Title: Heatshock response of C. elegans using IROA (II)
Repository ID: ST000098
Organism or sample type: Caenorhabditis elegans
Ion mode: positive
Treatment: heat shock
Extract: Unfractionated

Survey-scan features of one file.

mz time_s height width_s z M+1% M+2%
267.1229 581 2.6e6 3 1 17 -
105.0700 581 2.4e6 4 1 12 -
89.5067 581 1.9e6 3 - - -
121.0649 581 1.8e6 4 - - -
409.1623 582 1.2e7 3 1 27 3
113.0598 582 7.9e6 3 1 7 -
425.1362 582 3.8e6 3 1 28 -
304.1754 582 9.5e6 3 1 14 -
287.1493 582 1.9e6 3 1 23 -
199.1694 583 3.8e6 3 1 10 -
466.2931 584 3.8e6 3 - - -
237.1486 584 3.4e6 3 1 14 -
241.1799 584 2.0e6 4 1 15 -
615.3337 584 7.0e6 6 1 60 25
614.3304 584 5.4e6 6 - - -
515.2966 584 4.2e6 3 1 53 24
514.2932 584 3.9e6 3 - - -
467.2965 584 3.6e6 3 1 48 16
638.4083 584 3.2e6 8 - - -
452.2776 584 3.0e6 7 - - -
639.4139 584 2.9e6 7 - - -
453.2809 584 2.6e6 7 1 41 -
538.3736 584 1.9e6 3 - - -
537.3702 584 1.9e6 3 - - -
637.4069 584 1.8e6 6 - - -
539.3769 584 1.6e6 3 1 48 -
332.3159 585 4.4e6 3 1 20 -
280.2635 585 5.4e6 6 - - -
281.2668 585 4.2e6 6 - - -
640.4176 585 2.4e6 6 - - -
296.3172 585 1.9e6 6 - - -
298.3237 585 1.8e6 6 - - -
214.2529 585 2.5e6 5 1 16 -
297.3203 585 2.1e6 6 - - -
282.2702 585 2.1e6 6 - - -
258.2065 586 2.4e6 6 1 15 -
282.3014 587 1.0e7 7 - - -
283.3048 587 8.9e6 7 - - -
267.2511 587 8.1e6 7 - - -
230.2479 587 6.1e6 4 1 15 -
457.3251 587 1.9e7 7 - - -
456.3219 587 1.7e7 7 - - -
438.2616 587 1.6e7 7 - - -
439.2649 587 1.5e7 7 - - -
458.3285 587 1.3e7 7 1 2 -
455.3186 587 1.2e7 7 - - -
266.2478 587 1.0e7 7 - - -
281.2981 587 8.5e6 7 - - -
440.2681 587 8.0e6 7 1 34 11
454.3153 587 7.0e6 7 - - -
280.2948 587 4.7e6 7 - - -
453.3119 587 3.9e6 7 - - -
268.2545 587 3.8e6 7 - - -
279.2914 587 2.5e6 7 - - -
452.3085 587 1.9e6 7 - - -
172.1696 588 3.9e6 3 1 11 -
242.2115 588 3.2e6 11 1 17 -
690.4239 588 4.4e6 8 - - -
692.4292 588 1.9e6 7 1 49 39
331.2478 588 1.6e6 5 1 17 -
532.3847 588 1.6e6 41 1 34 -
501.2805 589 4.1e6 7 - - -
689.4206 589 3.9e6 7 - - -
349.3338 589 2.6e6 7 - - -
520.3412 589 1.6e6 11 - - -
663.3334 589 1.1e7 7 - - -
664.3367 589 8.4e6 7 1 49 19
662.3301 589 7.5e6 8 - - -
328.2633 589 6.9e6 8 - - -
329.2667 589 6.8e6 8 - - -
330.2701 589 3.8e6 7 1 35 12
691.4272 589 3.8e6 8 - - -
399.2507 589 3.8e6 20 1 21 -
500.2771 589 3.5e6 7 - - -
688.4173 589 3.4e6 9 - - -
348.3305 589 3.0e6 7 - - -
522.3539 589 2.8e6 10 - - -
347.3271 589 2.6e6 8 - - -
502.2837 589 2.5e6 7 1 41 15
362.3263 589 2.3e6 3 1 23 -
687.4139 589 2.3e6 8 - - -
523.3555 589 2.0e6 8 1 40 27
346.3237 589 1.9e6 8 - - -
423.2208 591 1.7e6 3 - - -
390.2122 592 3.4e6 6 1 19 -
209.1537 593 1.4e7 8 1 14 -
286.2740 593 8.8e6 4 - - -
287.2774 593 5.7e6 3 - - -
288.2808 593 2.3e6 3 1 24 -
268.2635 593 2.2e6 3 - - -
199.1694 593 2.1e6 4 1 13 -
269.2668 593 1.7e6 3 - - -
217.1224 594 4.9e6 3 1 15 -
415.2116 594 2.1e6 3 1 29 -
190.0500 595 3.5e6 3 1 11 -
192.5654 595 1.7e6 3 2 21 -
81.5205 595 2.0e6 4 - - -
197.1537 595 1.7e6 4 1 12 -
254.2115 597 1.6e7 3 1 16 -
276.1935 597 6.4e6 3 1 16 -
517.3124 597 1.7e6 3 - - -
102.0339 598 1.8e7 4 - - -
242.2843 598 2.5e6 6 1 15 -
81.5205 600 2.1e6 7 - - -
167.0129 600 1.0e7 34 - - -
119.0856 602 1.4e7 3 1 11 -
453.1671 602 1.4e7 4 1 27 6
281.1382 602 7.7e6 3 1 16 -
135.0804 602 4.6e6 3 1 8 -
460.2691 602 4.2e6 3 1 33 -
846.4424 602 3.3e6 2 1 48 16
851.3979 602 2.8e6 3 1 48 15
502.2795 602 1.9e6 3 1 26 -
81.5204 603 1.7e6 1 - - -
242.2114 604 2.6e6 3 - - -
199.1693 604 2.0e6 4 1 10 -
81.5204 604 1.8e6 3 - - -
481.3120 605 1.9e6 3 - - -
480.3086 605 1.9e6 3 - - -
311.1852 606 2.6e6 3 1 20 -
518.3152 606 1.5e7 3 1 41 13
540.3888 606 9.3e6 3 - - -
539.3855 606 8.5e6 3 - - -
541.3922 606 7.4e6 3 1 51 -
538.3823 606 6.5e6 3 - - -
537.3791 606 4.2e6 3 - - -
536.3760 606 2.5e6 3 - - -
538.2905 606 1.9e6 4 - - -
539.2939 607 2.4e6 4 - - -
104.1070 607 2.3e6 40 - - -
515.3859 607 1.7e6 3 1 54 -
554.3957 607 1.6e6 3 1 43 -
493.3120 608 5.8e6 3 1 49 21
529.3120 608 5.7e6 3 - - -
492.3086 608 5.6e6 3 - - -
528.3086 608 5.1e6 3 - - -
530.3153 608 3.7e6 3 1 42 16
552.3889 608 2.0e6 3 - - -
553.3923 608 2.0e6 3 - - -
98.9842 608 1.8e6 5 - - -
331.0021 608 6.0e6 5 1 10 10
290.2964 608 2.3e6 4 1 25 -
303.3401 608 2.0e6 3 - - -
514.3825 608 1.8e6 3 - - -
288.2897 608 7.5e6 4 - - -
289.2930 608 5.9e6 3 - - -
251.0001 608 4.7e6 5 1 6 59
304.3434 608 1.9e6 4 - - -
102.0339 609 1.5e7 4 - - -
81.5205 609 1.9e6 3 - - -
348.3261 610 7.5e6 3 1 26 3
102.0339 611 1.7e7 2 - - -
255.1955 611 5.9e6 4 1 15 -
237.1850 611 1.6e6 4 1 18 -
101.0710 611 2.4e6 36 - - -
81.5205 612 1.9e6 4 - - -
371.3268 613 4.2e6 5 1 22 -
438.2616 614 1.7e6 3 - - -
439.2651 614 1.6e6 3 1 45 14
102.0339 614 1.6e7 4 - - -
81.5204 615 1.9e6 3 - - -
345.2271 615 2.0e6 5 1 25 -
322.2224 617 3.7e6 3 1 16 -
498.3690 617 3.1e6 3 - - -
482.3152 617 1.4e7 3 1 36 11
501.3789 617 1.1e7 3 - - -
502.3822 617 1.0e7 3 - - -
500.3756 617 9.2e6 3 - - -
499.3724 617 5.8e6 3 - - -
503.3855 617 5.8e6 3 1 3 -
503.2940 617 2.2e6 3 - - -
502.2908 617 2.1e6 4 - - -
387.1930 619 3.7e6 3 1 20 -
524.3717 619 3.4e6 29 - - -
415.2115 619 2.9e6 4 1 27 -
666.4336 619 3.2e6 11 1 63 32
641.3490 619 2.8e6 4 - - -
640.3457 619 2.0e6 4 - - -
642.3522 619 2.0e6 4 1 47 18
306.2790 619 1.6e6 4 - - -
102.0339 620 1.4e7 3 - - -
102.0339 622 1.5e7 6 - - -
519.3272 623 4.7e6 4 1 50 18
542.4047 623 2.7e6 4 - - -
541.4014 623 2.5e6 4 - - -
543.4080 623 2.2e6 3 1 49 -
272.2947 623 2.1e6 7 1 20 -
540.3981 623 2.0e6 4 - - -
518.3235 623 4.6e6 4 - - -
501.2806 625 1.3e7 3 - - -
500.2773 625 1.1e7 3 - - -
502.2838 625 7.9e6 3 1 41 13
469.3120 625 7.7e6 3 - - -
522.3520 625 7.4e6 3 - - -
523.3548 625 7.0e6 3 - - -
468.3088 625 6.7e6 3 - - -
521.3485 625 5.1e6 3 - - -
524.3578 625 4.6e6 3 1 51 -
470.3154 625 3.9e6 3 1 34 11
520.3451 625 3.3e6 3 - - -
